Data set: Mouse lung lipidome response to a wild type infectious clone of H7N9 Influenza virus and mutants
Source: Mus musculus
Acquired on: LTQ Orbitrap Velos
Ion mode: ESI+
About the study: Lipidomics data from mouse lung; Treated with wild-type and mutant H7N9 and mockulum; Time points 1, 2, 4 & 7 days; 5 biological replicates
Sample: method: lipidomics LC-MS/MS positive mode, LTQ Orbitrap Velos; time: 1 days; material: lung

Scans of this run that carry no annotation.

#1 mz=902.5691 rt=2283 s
287.067  57; 455.366  95; 456.446  86; 469.457  100; 470.410  84; 471.018  8; 489.476  8; 493.485  10; 590.737  7; 603.701  55; 625.805  12; 630.671  9; 642.723  9; 647.619  12; 703.655  9; 704.640  9; 717.704  27; 718.504  9; 761.875  7; 781.806  8; 784.631  10; 804.733  9; 815.593  21; 816.730  7; 817.731  35; 842.169  10; 842.794  17; 843.471  14; 844.777  9; 845.656  9; 866.707  13; 870.782  11; 880.594  14; 884.177  17; 884.925  78; 885.920  24

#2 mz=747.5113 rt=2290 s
184.033  27; 184.974  6; 301.087  6; 337.270  8; 364.442  4; 365.318  4; 384.215  7; 389.310  8; 441.398  4; 467.398  6; 469.355  13; 485.714  3; 490.426  4; 491.477  3; 495.354  4; 509.382  4; 547.395  5; 575.531  100; 576.528  3; 595.174  3; 599.421  4; 604.768  9; 606.730  9; 613.298  4; 617.615  3; 624.534  4; 649.644  20; 650.700  3; 672.004  4; 687.517  8; 688.684  11; 689.615  5; 703.585  4; 711.607  7; 729.604  58; 730.572  9

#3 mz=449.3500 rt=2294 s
85.098  36; 99.100  33; 100.121  18; 141.006  100; 142.060  81; 143.164  17; 148.991  4; 150.044  2; 151.072  3; 287.961  4; 289.025  30; 290.117  97; 291.100  100; 307.259  7; 308.128  36; 309.196  60; 313.312  9; 393.078  2; 404.267  4; 431.347  15

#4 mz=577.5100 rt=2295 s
121.051  9; 123.001  11; 133.063  9; 134.084  9; 135.046  20; 136.070  10; 137.078  15; 149.063  15; 150.086  12; 151.066  11; 161.140  14; 163.039  21; 164.126  11; 175.056  16; 176.125  11; 177.157  17; 178.145  11; 189.166  11; 237.183  10; 239.180  57; 240.185  56; 241.190  16; 245.213  21; 246.171  20; 247.233  9; 263.183  68; 264.198  89; 265.208  33; 319.223  63; 320.229  100; 321.265  57; 502.540  31; 503.555  20; 520.569  13; 521.497  12; 559.627  15

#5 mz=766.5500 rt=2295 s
109.101  2; 184.072  70; 198.973  5; 237.220  2; 239.235  2; 311.256  5; 313.273  6; 341.303  6; 549.484  100; 625.516  10

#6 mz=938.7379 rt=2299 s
263.249  15; 307.024  11; 455.369  8; 478.477  9; 521.740  11; 596.707  7; 605.526  9; 629.698  7; 630.671  8; 632.660  14; 634.324  17; 661.520  7; 666.657  14; 684.241  25; 696.850  8; 701.614  18; 702.604  25; 704.504  13; 708.644  14; 766.607  13; 792.777  67; 793.753  22; 797.854  10; 810.985  7; 813.566  9; 833.542  13; 835.416  7; 851.636  10; 861.654  8; 875.016  9; 878.617  11; 880.521  8; 882.686  9; 902.739  16; 920.690  100; 921.599  8

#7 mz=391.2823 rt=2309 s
71.101  11; 113.066  30; 148.939  90; 167.006  21; 261.043  19; 279.099  100; 373.380  9

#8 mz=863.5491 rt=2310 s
207.958  7; 313.384  5; 399.039  9; 511.485  5; 517.612  6; 545.470  9; 548.397  5; 577.518  11; 591.573  6; 597.487  10; 600.549  53; 601.568  18; 615.682  15; 646.407  9; 649.668  9; 656.782  7; 676.930  8; 678.753  100; 688.534  7; 733.636  8; 751.875  7; 753.521  6; 762.294  9; 765.790  9; 776.664  40; 802.822  6; 803.626  12; 804.827  11; 805.606  15; 825.570  12; 827.548  29; 828.191  5; 828.969  11; 845.632  72; 846.523  13; 847.175  6

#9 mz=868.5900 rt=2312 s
184.002  2; 266.113  2; 387.257  2; 564.351  4; 575.551  41; 584.351  3; 586.463  2; 599.426  3; 611.371  2; 617.454  5; 623.592  15; 624.564  100; 625.387  6; 629.600  9; 632.491  4; 648.532  4; 681.721  2; 683.664  38; 728.610  3; 781.637  5; 812.662  3; 823.587  4; 825.665  2; 838.647  5; 850.059  4; 850.690  19; 851.622  3

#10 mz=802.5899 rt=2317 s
184.056  6; 385.290  31; 390.288  3; 418.279  46; 492.356  2; 562.370  4; 607.615  3; 617.528  16; 630.581  5; 661.654  3; 759.508  2; 784.632  100; 785.515  5

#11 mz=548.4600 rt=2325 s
97.065  5; 100.112  100; 101.115  32; 123.080  4; 129.033  3; 363.171  3; 442.731  4; 461.264  9; 548.463  13

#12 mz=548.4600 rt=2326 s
123.072  7; 137.141  6; 149.058  4; 151.137  5; 163.139  5; 169.035  5; 219.272  5; 237.265  21; 239.194  7; 239.841  4; 270.336  15; 290.290  5; 311.354  6; 313.374  5; 344.342  5; 348.283  26; 363.302  9; 371.256  5; 379.381  5; 411.240  4; 443.338  9; 447.417  11; 448.367  47; 449.397  100; 460.474  8; 467.323  9; 485.272  9; 488.553  9; 489.525  8; 490.443  11; 503.425  42; 506.256  4; 529.637  8; 530.553  53; 531.375  32; 539.892  5

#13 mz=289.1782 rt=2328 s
107.132  14; 114.080  3; 134.021  3; 161.196  8; 167.058  2; 176.160  3; 177.209  8; 179.118  4; 185.160  5; 189.123  2; 195.206  4; 197.198  3; 213.155  6; 215.177  4; 217.831  3; 220.087  4; 225.236  3; 229.148  14; 230.132  3; 238.132  2; 241.156  2; 243.220  11; 245.264  9; 247.197  4; 248.138  10; 254.204  6; 255.025  4; 256.269  3; 259.169  3; 261.745  6; 271.258  100; 272.261  31

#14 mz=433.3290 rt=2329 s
127.039  39; 141.041  54; 148.956  38; 275.062  96; 289.058  100; 293.106  21; 307.173  20; 320.868  18; 322.896  10; 415.328  8; 416.307  2

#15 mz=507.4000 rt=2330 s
137.127  2; 141.142  3; 155.032  28; 156.116  8; 195.031  3; 224.963  6; 253.099  5; 263.120  2; 289.025  4; 307.231  5; 308.133  9; 313.352  2; 337.305  2; 349.248  5; 407.307  3; 419.398  5; 426.258  4; 433.345  4; 434.444  2; 435.388  3; 443.390  5; 444.365  10; 446.535  2; 447.359  13; 448.320  30; 449.335  8; 453.438  2; 461.348  18; 462.357  100; 463.234  3; 471.358  5; 472.456  3; 477.410  2; 489.426  57; 490.439  8; 498.605  2

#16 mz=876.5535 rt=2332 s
94.092  3; 102.019  2; 102.023  2; 121.834  3; 143.135  3; 177.227  3; 184.072  50; 198.973  29; 233.013  3; 324.950  3; 372.872  3; 535.244  4; 575.496  7; 588.766  3; 602.917  3; 641.030  3; 760.792  4; 791.476  100

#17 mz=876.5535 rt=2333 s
575.573  6; 576.702  3; 577.742  4; 603.751  4; 691.678  12; 735.944  2; 789.614  4; 791.581  100; 792.488  2; 817.653  6; 844.836  2; 857.620  3; 858.766  16; 859.790  2

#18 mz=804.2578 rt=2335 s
184.024  15; 206.976  4; 223.013  6; 266.937  11; 281.013  51; 297.016  13; 337.186  4; 341.013  12; 355.070  43; 371.108  52; 385.247  15; 386.326  22; 387.274  3; 389.227  6; 418.286  26; 419.281  30; 420.341  8; 429.074  59; 445.079  47; 502.510  4; 503.171  100; 519.139  18; 523.232  22; 524.233  8; 608.662  4; 618.745  5; 619.682  42; 649.637  3; 663.588  3; 740.180  8; 741.212  52; 744.558  3; 745.587  11; 759.846  3; 785.631  64; 786.712  26

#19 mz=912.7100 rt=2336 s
286.985  10; 319.923  9; 535.334  8; 584.311  14; 592.629  14; 606.981  11; 615.625  9; 617.335  13; 625.598  11; 630.345  8; 651.572  12; 652.716  38; 656.339  8; 658.467  10; 705.805  8; 727.713  45; 740.495  10; 743.741  14; 765.690  11; 791.630  22; 792.624  75; 793.623  35; 794.766  17; 821.044  11; 825.670  19; 826.578  11; 849.509  30; 850.641  10; 852.717  12; 853.476  24; 867.453  8; 876.033  16; 876.748  12; 880.743  35; 894.833  100; 895.763  12

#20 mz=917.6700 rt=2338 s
469.350  55; 470.327  100; 471.321  65; 472.232  2; 857.535  2; 899.679  4

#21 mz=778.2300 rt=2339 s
184.044  9; 281.044  10; 282.051  6; 283.044  8; 297.147  4; 299.129  4; 341.069  3; 355.077  9; 356.113  6; 357.092  7; 371.124  13; 372.164  7; 373.123  11; 389.316  3; 390.194  5; 391.240  3; 429.144  11; 430.154  7; 431.091  13; 445.155  9; 446.140  5; 447.141  11; 503.115  13; 504.178  12; 505.166  34; 519.265  3; 520.439  5; 521.198  5; 605.583  3; 606.631  9; 636.646  3; 637.578  4; 727.079  2; 743.136  100; 759.738  7; 760.627  8

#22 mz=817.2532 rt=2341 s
184.077  30; 185.024  3; 269.178  4; 365.253  4; 498.556  3; 523.313  4; 575.608  4; 599.524  12; 600.583  91; 601.639  89; 623.680  3; 624.456  8; 625.127  3; 631.645  3; 632.697  24; 633.622  100; 634.323  10; 635.527  3; 639.267  3; 645.652  13; 646.613  19; 651.765  3; 659.078  4; 663.596  7; 676.767  3; 677.733  10; 685.467  3; 688.452  3; 720.699  5; 739.400  3; 742.025  3; 759.680  13; 773.800  3; 782.853  5; 799.796  22; 800.709  28

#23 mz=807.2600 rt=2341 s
184.026  100; 281.015  33; 282.030  24; 283.146  23; 283.968  11; 343.078  12; 355.095  14; 356.148  20; 357.187  20; 358.139  16; 371.100  25; 372.081  36; 373.189  25; 374.159  18; 429.155  19; 430.059  24; 431.084  23; 432.120  31; 446.136  24; 447.136  23; 448.236  22; 504.141  32; 505.161  50; 506.134  61; 520.055  11; 521.249  11; 522.282  16; 621.576  32; 622.660  14; 665.574  66; 666.654  36; 743.205  16; 744.178  71; 751.467  48; 788.630  47; 789.650  23

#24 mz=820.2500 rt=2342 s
95.085  2; 120.966  17; 124.036  6; 124.999  3; 176.992  3; 184.072  100; 185.076  2; 195.002  93; 196.005  2; 222.013  86; 313.272  5; 599.500  5; 621.482  15; 625.516  8; 626.519  4; 647.497  9; 648.503  5

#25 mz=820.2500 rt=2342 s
184.011  15; 194.984  9; 221.915  26; 564.414  2; 575.599  18; 576.636  10; 599.594  5; 602.667  9; 621.646  19; 625.586  12; 626.633  6; 634.584  5; 635.677  6; 647.556  100; 648.541  47; 665.642  3; 666.736  2; 679.628  3; 719.548  23; 761.603  5; 801.641  7; 802.702  8

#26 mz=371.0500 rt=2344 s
129.062  8; 147.022  7; 195.010  22; 203.075  4; 237.192  2; 241.175  8; 252.997  3; 259.144  27; 269.009  5; 287.056  3; 295.066  12; 311.128  10; 313.098  3; 325.253  3; 329.016  100; 329.825  3; 353.039  26; 355.134  61

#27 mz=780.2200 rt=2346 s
184.049  24; 281.127  8; 282.117  5; 283.008  9; 297.151  5; 299.097  5; 357.132  13; 358.066  5; 359.055  5; 373.186  12; 374.139  6; 392.265  4; 431.161  16; 432.073  6; 433.234  9; 447.206  11; 449.132  8; 504.217  7; 505.116  19; 506.122  13; 507.210  24; 521.230  5; 523.238  6; 593.521  7; 607.585  7; 621.538  9; 622.494  7; 638.535  7; 639.602  17; 649.533  5; 650.493  6; 721.605  6; 744.156  13; 745.191  100; 761.745  10; 762.675  11

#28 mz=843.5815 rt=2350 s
95.085  3; 102.055  10; 104.106  2; 124.999  4; 184.072  100; 185.076  10; 203.178  2; 239.236  2; 313.272  17; 599.501  20; 626.519  7

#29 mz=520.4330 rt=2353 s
163.107  6; 173.111  4; 179.068  5; 215.062  6; 221.085  8; 231.209  7; 236.834  7; 251.086  6; 257.119  6; 264.229  4; 276.263  8; 282.109  4; 307.230  6; 347.279  12; 362.254  7; 374.315  12; 399.708  12; 418.244  7; 421.295  18; 439.406  23; 444.976  14; 446.305  11; 447.390  27; 457.358  11; 459.461  4; 461.516  8; 475.416  80; 476.560  25; 478.847  13; 486.481  16; 501.539  4; 502.719  27; 503.450  100; 504.238  28; 509.168  6; 511.291  14

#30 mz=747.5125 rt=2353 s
131.000  5; 177.866  4; 180.150  7; 184.072  100; 185.076  14; 191.014  5; 205.934  5; 246.008  5; 261.715  5; 381.838  5; 391.429  6; 406.844  6; 429.871  5; 438.030  7; 520.151  5; 689.968  5

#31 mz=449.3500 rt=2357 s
85.113  18; 99.113  14; 141.096  62; 142.106  57; 143.124  14; 149.050  5; 149.976  3; 289.157  34; 290.169  91; 291.148  100; 307.329  6; 308.157  20; 309.178  13; 313.343  4; 403.484  2; 404.346  2; 431.425  6

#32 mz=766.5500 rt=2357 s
100.112  4; 133.086  4; 184.072  100; 191.867  2; 198.974  3; 201.160  3; 216.074  2; 267.811  2; 301.217  2; 332.189  2; 341.303  10; 342.696  2; 372.863  2; 375.248  3; 377.270  3; 404.396  2; 434.256  2; 448.332  2; 455.665  2; 541.955  2; 544.880  3; 549.484  18; 601.175  2; 614.005  2; 625.517  20; 669.210  2; 677.020  2

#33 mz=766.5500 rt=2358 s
184.124  9; 267.235  3; 341.300  8; 375.369  3; 377.354  5; 390.376  3; 403.384  2; 437.313  4; 549.633  38; 581.527  6; 594.646  2; 625.570  100; 626.505  4; 642.736  4; 685.795  2; 703.501  3; 706.862  2; 707.612  2; 748.638  13; 749.667  12

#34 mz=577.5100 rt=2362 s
123.135  12; 135.138  15; 137.042  10; 138.118  8; 148.030  9; 149.092  10; 150.113  8; 151.084  11; 161.162  12; 162.158  8; 163.161  10; 164.144  9; 165.186  7; 175.167  10; 177.144  14; 217.858  9; 221.132  8; 239.204  42; 240.185  42; 241.215  16; 245.204  16; 246.160  15; 247.222  8; 249.188  9; 250.185  10; 263.181  47; 264.180  82; 265.192  43; 319.234  60; 320.320  100; 321.229  60; 336.337  7; 502.654  34; 521.575  12; 559.512  33; 560.445  16

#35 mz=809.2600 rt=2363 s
183.980  100; 184.976  5; 283.056  3; 284.038  3; 372.121  3; 373.196  5; 374.195  4; 390.377  4; 419.386  4; 420.306  2; 431.079  5; 432.166  4; 448.288  4; 450.305  2; 504.526  3; 505.421  4; 506.278  9; 507.159  6; 508.132  6; 523.303  3; 524.195  5; 623.584  25; 624.580  31; 637.546  5; 667.597  17; 668.610  7; 710.554  2; 734.355  2; 746.322  11; 749.578  5; 750.653  5; 790.619  31; 791.705  20

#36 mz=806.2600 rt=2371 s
184.012  22; 223.048  8; 267.031  13; 281.059  49; 282.247  13; 283.079  32; 297.143  21; 299.111  8; 341.017  15; 342.125  9; 355.070  32; 356.065  27; 357.129  20; 371.143  39; 372.179  23; 373.212  38; 429.208  24; 430.223  27; 431.150  50; 445.188  27; 446.185  23; 447.252  34; 503.222  59; 504.181  37; 505.113  100; 519.228  9; 520.283  7; 521.296  13; 620.652  7; 621.613  30; 661.574  16; 665.652  15; 742.406  16; 743.241  68; 747.186  8; 788.698  11

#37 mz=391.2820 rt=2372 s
113.072  32; 148.958  100; 167.042  22; 261.213  15; 279.086  99; 279.872  3; 373.341  7

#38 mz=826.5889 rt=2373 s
184.002  18; 185.021  3; 627.697  3; 641.637  18; 685.474  4; 739.506  3; 766.667  3; 767.642  7; 807.864  3; 808.669  100; 809.544  4

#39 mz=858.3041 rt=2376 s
184.110  5; 207.964  9; 283.006  22; 575.667  6; 576.674  9; 597.551  12; 598.552  9; 615.608  7; 622.719  3; 633.629  3; 651.703  14; 652.559  6; 655.662  5; 666.549  4; 672.594  7; 673.671  100; 674.514  4; 691.686  4; 716.755  3; 717.776  3; 757.638  3; 758.569  4; 760.685  8; 769.840  9; 770.610  32; 771.659  58; 795.777  6; 798.603  7; 799.654  11; 800.619  6; 822.728  8; 824.884  5; 825.813  5; 826.630  7; 839.640  4; 840.578  29

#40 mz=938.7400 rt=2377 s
313.241  16; 345.252  21; 429.465  22; 458.470  14; 462.416  19; 468.375  16; 571.602  21; 572.397  16; 602.434  27; 647.805  26; 660.657  14; 674.468  27; 685.631  15; 702.648  30; 753.661  17; 756.741  22; 778.634  14; 791.301  14; 792.735  57; 793.590  100; 803.801  17; 818.723  26; 819.589  21; 820.608  17; 844.137  22; 854.569  13; 877.847  20; 880.371  59; 881.464  21; 882.804  26; 893.850  28; 908.713  31; 920.790  70; 921.748  64; 922.784  28; 925.974  15
